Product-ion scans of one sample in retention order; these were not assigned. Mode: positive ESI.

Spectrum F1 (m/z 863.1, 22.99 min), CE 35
443.0	93
443.9	49
618.2	48
651.8	192
652.9	63
686.0	61
716.3	196
717.4	95
723.9	45
733.7	151
734.6	57
741.5	92
748.2	69
749.0	137
764.2	79
766.7	54
771.3	60
782.5	357
784.7	52
788.7	89
799.4	999
801.4	66
807.8	51
819.5	132
824.7	46
826.0	97
827.2	54
832.4	55
840.6	106
844.4	429
845.2	586
846.3	421
850.0	54
851.3	100
852.3	89
854.1	47

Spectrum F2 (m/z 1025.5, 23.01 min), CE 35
536.2	70
573.3	76
591.3	75
616.5	52
624.7	42
663.3	184
681.4	54
691.4	67
712.4	47
715.3	44
723.3	78
733.5	140
751.4	125
762.3	79
776.5	171
777.5	58
780.4	93
794.4	171
796.1	72
804.4	358
813.3	396
822.5	307
848.1	120
857.1	43
865.4	99
874.8	48
875.4	727
892.9	189
893.6	754
916.3	43
963.1	46
989.6	56
990.6	170
1006.5	85
1007.4	377
1008.4	999

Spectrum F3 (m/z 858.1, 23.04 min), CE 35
417.2	120
546.1	163
587.2	113
643.1	105
647.3	148
661.6	179
671.4	142
689.1	353
707.4	567
708.4	215
724.8	374
725.5	372
726.6	120
730.3	684
731.2	109
735.3	107
742.5	219
743.8	454
763.2	116
782.3	143
793.5	478
794.7	110
796.6	173
797.6	119
802.8	145
811.8	141
821.8	210
822.7	158
824.5	131
828.1	114
837.4	405
839.6	999
840.7	796
841.6	404
843.1	204
846.0	398

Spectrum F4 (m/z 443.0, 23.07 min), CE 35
156.0	50
200.1	356
232.1	95
265.0	306
266.0	999
323.0	153
336.1	123
425.5	223
426.1	440

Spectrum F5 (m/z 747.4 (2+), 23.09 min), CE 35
262.1	85
274.3	198
402.3	203
416.2	70
434.3	61
503.4	999
530.5	69
599.3	81
602.4	137
607.9	424
617.0	317
646.2	61
663.3	90
716.7	404
721.3	217
728.8	201
729.8	834
730.5	263
738.5	124
831.5	312
946.6	403
956.5	108
957.4	103
973.5	181
974.4	312
991.5	195
1060.0	67
1060.6	713
1061.7	72
1131.6	363
1202.5	79
1203.5	85
1220.4	110
1232.7	299
1302.0	114
1319.6	156

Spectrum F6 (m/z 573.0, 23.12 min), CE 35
383.0	288
442.1	45
459.0	999
555.2	48

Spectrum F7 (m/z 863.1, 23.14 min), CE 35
334.1	90
442.7	105
445.0	89
487.2	76
557.5	90
569.4	84
587.5	127
589.5	148
651.9	118
661.3	79
684.2	99
716.5	289
731.3	128
734.2	203
747.4	83
749.1	243
756.4	100
781.5	74
782.3	478
789.4	75
799.5	841
801.4	93
802.6	89
818.5	157
819.5	242
820.6	95
826.0	88
826.7	275
831.8	275
833.1	147
838.7	73
842.1	102
844.4	999
845.4	807
846.4	655
853.7	211

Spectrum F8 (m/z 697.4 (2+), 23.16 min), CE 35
275.2	162
489.4	481
490.3	114
524.3	712
525.4	249
568.4	113
583.1	107
588.6	164
590.0	999
642.4	145
646.9	174
647.5	105
652.4	235
660.7	122
670.9	177
675.7	234
678.8	343
679.7	522
680.4	323
687.2	109
688.3	159
689.1	468
735.6	398
864.7	212
871.0	135
888.6	161
905.5	118
978.5	719
979.6	162
1101.8	117
1102.6	123
1107.7	365
1108.7	178
1161.9	116
1178.6	518
1179.8	173

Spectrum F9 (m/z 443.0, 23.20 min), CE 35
156.0	58
200.0	354
232.0	99
264.9	269
265.9	999
323.1	160
333.9	49
336.0	127
425.0	96
426.0	587

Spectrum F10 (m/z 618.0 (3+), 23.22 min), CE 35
272.1	402
417.1	48
488.2	43
503.1	204
534.0	435
537.4	40
580.8	42
599.3	56
600.2	81
606.1	462
665.0	179
673.9	390
709.4	307
759.2	82
772.9	122
781.8	118
791.1	999
809.6	179
1075.6	87
1146.8	54

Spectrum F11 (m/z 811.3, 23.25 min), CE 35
524.3	715
696.4	999
792.8	46
793.7	99
794.5	115

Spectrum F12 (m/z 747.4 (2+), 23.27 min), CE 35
274.2	200
402.3	221
486.4	91
503.3	999
545.4	83
599.4	103
602.4	141
608.0	392
611.0	164
616.9	276
618.4	120
632.9	144
674.4	97
716.5	276
721.3	169
727.1	94
728.6	414
729.4	466
730.1	892
738.6	107
831.5	252
946.5	271
956.4	100
957.6	113
973.4	132
974.5	341
991.3	209
1060.6	613
1061.6	120
1131.6	345
1202.5	83
1220.5	112
1232.6	261
1301.5	99
1302.6	201
1319.6	205

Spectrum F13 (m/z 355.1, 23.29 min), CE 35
266.9	999
284.9	138
339.0	40

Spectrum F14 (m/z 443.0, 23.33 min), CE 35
156.0	56
200.0	335
232.1	91
265.0	265
266.0	999
323.0	158
334.1	42
336.1	120
425.0	94
426.0	545

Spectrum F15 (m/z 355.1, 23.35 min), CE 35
267.0	999
284.9	141
339.0	42

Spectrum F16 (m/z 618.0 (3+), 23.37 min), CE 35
272.1	571
407.9	57
417.3	59
480.9	56
483.2	60
503.0	431
504.2	127
520.6	67
534.1	420
537.4	43
554.6	60
580.8	57
582.2	63
583.4	54
597.1	53
598.3	48
599.2	145
600.3	168
601.2	59
605.5	97
606.1	370
608.5	97
633.5	42
645.7	64
665.1	214
674.0	448
709.4	372
759.1	83
772.9	130
781.9	172
791.0	999
809.5	286
853.2	73
889.4	42
1075.5	94
1146.7	105

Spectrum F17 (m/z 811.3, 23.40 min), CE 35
524.3	740
696.3	999
792.7	44
793.6	73
794.5	79

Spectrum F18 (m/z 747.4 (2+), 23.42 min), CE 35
274.5	126
402.3	197
503.4	999
602.4	166
607.8	579
608.4	123
611.0	179
616.9	276
617.5	155
618.5	123
633.0	226
640.0	118
674.4	87
690.3	90
716.5	318
728.8	578
729.5	418
730.2	718
731.2	95
738.2	169
831.4	409
858.5	105
946.5	250
957.4	129
973.4	124
974.3	218
991.4	236
1058.5	96
1060.6	628
1131.7	421
1132.7	90
1203.6	89
1220.5	211
1232.7	229
1301.4	89
1319.9	140

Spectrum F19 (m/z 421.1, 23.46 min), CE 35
210.0	999
403.0	102
404.0	332

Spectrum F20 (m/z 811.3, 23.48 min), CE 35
524.4	727
696.4	999
792.8	50
793.6	72
794.4	120

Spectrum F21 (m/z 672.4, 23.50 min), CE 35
212.1	44
255.1	340
270.1	79
272.1	135
385.4	53
472.3	55
571.5	44
593.4	49
610.5	42
614.6	138
628.5	999
637.5	55
642.5	76
654.4	381
655.5	158
662.9	65

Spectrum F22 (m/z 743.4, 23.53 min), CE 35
254.5	89
255.2	205
272.1	167
320.1	173
337.0	149
368.3	41
385.3	59
436.3	187
454.2	112
472.3	73
533.1	45
571.4	59
664.5	49
681.5	79
699.5	509
707.7	49
713.5	118
725.0	121
725.6	999
726.6	142

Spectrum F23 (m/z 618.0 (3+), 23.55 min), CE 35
272.3	466
407.3	84
417.2	95
481.0	76
483.1	81
488.1	73
503.0	810
503.9	157
506.3	57
527.7	75
533.9	524
537.3	61
554.0	84
571.4	73
580.9	127
582.1	111
583.3	53
599.0	80
599.8	337
600.6	334
606.1	670
607.4	77
608.5	215
633.5	75
664.9	208
673.9	417
709.6	491
759.0	94
773.0	166
782.0	121
791.0	999
802.6	55
809.5	439
889.6	57
994.7	61
1146.5	87

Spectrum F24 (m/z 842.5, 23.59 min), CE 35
254.0	49
255.1	118
272.3	155
282.0	64
306.2	49
320.1	49
323.2	48
337.1	41
353.0	81
365.2	41
368.4	70
385.3	79
395.3	44
419.1	48
422.0	71
436.2	423
454.2	163
472.3	132
482.4	57
535.2	279
553.2	234
571.4	113
654.5	44
672.6	70
691.2	60
709.3	79
780.5	97
798.6	749
806.5	58
807.5	63
812.6	169
824.6	999
825.7	161

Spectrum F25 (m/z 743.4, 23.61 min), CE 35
254.2	52
255.2	241
272.3	126
320.1	177
337.1	146
341.2	40
355.3	53
385.4	70
436.1	188
454.2	122
472.4	72
571.4	52
664.5	64
681.5	54
699.6	457
707.6	51
713.6	82
725.5	999
726.6	139

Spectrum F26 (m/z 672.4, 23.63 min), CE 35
212.1	44
255.0	386
270.1	75
272.2	132
368.3	49
383.1	42
385.3	52
472.3	58
593.3	62
610.5	43
628.5	999
637.5	70
642.5	60
653.9	45
654.5	274
655.4	147

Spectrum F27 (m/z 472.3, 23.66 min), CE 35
140.1	78
158.1	101
175.1	205
212.1	141
254.2	121
255.1	999
272.1	399
280.2	63
442.4	193
454.3	201
455.2	97

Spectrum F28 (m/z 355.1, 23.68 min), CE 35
267.0	999
285.0	119
337.1	48

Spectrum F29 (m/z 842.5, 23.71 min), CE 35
254.1	54
255.1	123
272.2	129
282.1	60
306.1	43
320.2	48
323.1	43
337.1	42
351.2	41
353.1	73
368.3	46
383.2	43
385.3	70
422.2	63
436.2	404
440.2	41
454.2	182
472.3	95
482.4	45
507.2	44
508.3	56
535.3	246
553.4	167
571.4	116
672.6	68
691.3	55
709.3	45
780.6	97
798.5	622
806.5	45
807.5	50
812.5	181
824.6	999
825.6	162

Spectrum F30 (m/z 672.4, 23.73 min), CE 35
212.2	43
255.1	393
270.1	72
272.1	129
368.4	45
385.3	56
472.2	57
593.4	61
610.5	46
628.4	999
637.5	76
642.4	74
654.4	369
655.5	164

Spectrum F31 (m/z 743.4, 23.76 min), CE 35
254.1	47
255.1	252
272.1	134
320.2	172
337.1	126
368.2	41
385.3	49
436.1	164
454.2	113
472.4	85
664.6	62
681.4	48
699.5	502
707.4	58
708.4	40
713.5	77
725.5	999
726.5	123

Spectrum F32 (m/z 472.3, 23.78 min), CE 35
140.1	55
158.1	90
175.1	183
212.1	128
255.0	999
272.2	380
280.1	52
442.3	176
454.3	195
455.3	98

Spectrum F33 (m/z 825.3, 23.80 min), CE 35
413.1	114
431.0	67
479.1	50
486.3	48
526.0	122
544.0	366
561.7	49
562.3	172
563.3	79
580.1	115
600.3	43
617.2	69
630.3	43
648.0	45
657.2	283
665.2	102
675.2	999
693.3	783
789.6	51
790.4	48
806.5	44
807.3	311
808.4	173

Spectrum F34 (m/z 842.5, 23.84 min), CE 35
254.0	55
255.2	148
265.1	41
272.1	144
282.1	48
306.3	41
320.2	55
323.0	43
337.0	56
353.2	65
368.4	55
385.4	95
418.9	42
422.2	67
436.2	398
440.2	40
454.3	188
472.3	115
482.3	68
507.3	48
508.4	46
535.2	329
553.4	209
571.5	126
654.5	51
672.5	64
691.3	85
709.2	94
743.5	41
780.6	96
798.5	679
807.6	72
812.6	205
824.5	999
825.5	182

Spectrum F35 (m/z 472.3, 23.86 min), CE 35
140.0	72
158.1	80
175.1	202
212.0	127
254.4	136
255.1	999
272.2	398
280.1	62
436.2	56
442.3	187
454.2	212
455.2	115

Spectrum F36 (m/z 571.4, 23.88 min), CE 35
175.1	85
212.2	150
254.3	74
255.2	777
272.2	285
351.4	56
354.2	92
368.4	123
385.3	99
454.3	66
472.4	46
535.5	54
541.4	176
553.4	999
554.4	313
555.8	42
561.6	62
562.6	47

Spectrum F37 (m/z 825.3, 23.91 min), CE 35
413.1	145
526.0	86
544.2	331
562.1	176
563.3	110
580.3	112
599.2	42
600.3	78
617.2	64
654.4	51
657.2	234
665.3	76
675.3	999
693.3	733
789.3	60
790.4	77
806.7	108
807.5	249
808.4	217

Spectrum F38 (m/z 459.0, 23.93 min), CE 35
331.1	65
339.0	414
352.0	58
382.9	999
440.5	120
441.5	188
442.2	194

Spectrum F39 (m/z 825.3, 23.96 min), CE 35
413.0	98
431.2	58
479.2	57
486.3	59
526.1	96
544.0	391
562.2	176
563.2	99
580.3	144
582.0	44
600.3	68
617.4	65
657.2	258
665.2	65
675.2	999
693.2	874
769.2	41
772.1	41
789.5	43
790.4	49
806.7	57
807.4	228
808.3	223

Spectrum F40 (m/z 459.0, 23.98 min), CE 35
331.0	64
339.0	374
352.2	86
382.9	999
440.3	63
441.1	147
442.0	298
449.4	43

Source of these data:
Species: Homo sapiens
Acquired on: Thermo LTQ XL
Study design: In-gel proteomic characterization of pooled exercise-induced sweat to deepen coverage of the sweat protein content. Pooled sweat was separated on two SDS-PAGE gels with different loading (peptide-based vs protein-based), and gel slices were analysed.
Sample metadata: fraction: gel slice D; material: sweat; method: gel loaded with 2ug_Protein; treatment: exercise on treadmill; chromatography: Reversed phase; Easy-Spray PepMap 50µm x 150µm, 100Å, 2µm
Data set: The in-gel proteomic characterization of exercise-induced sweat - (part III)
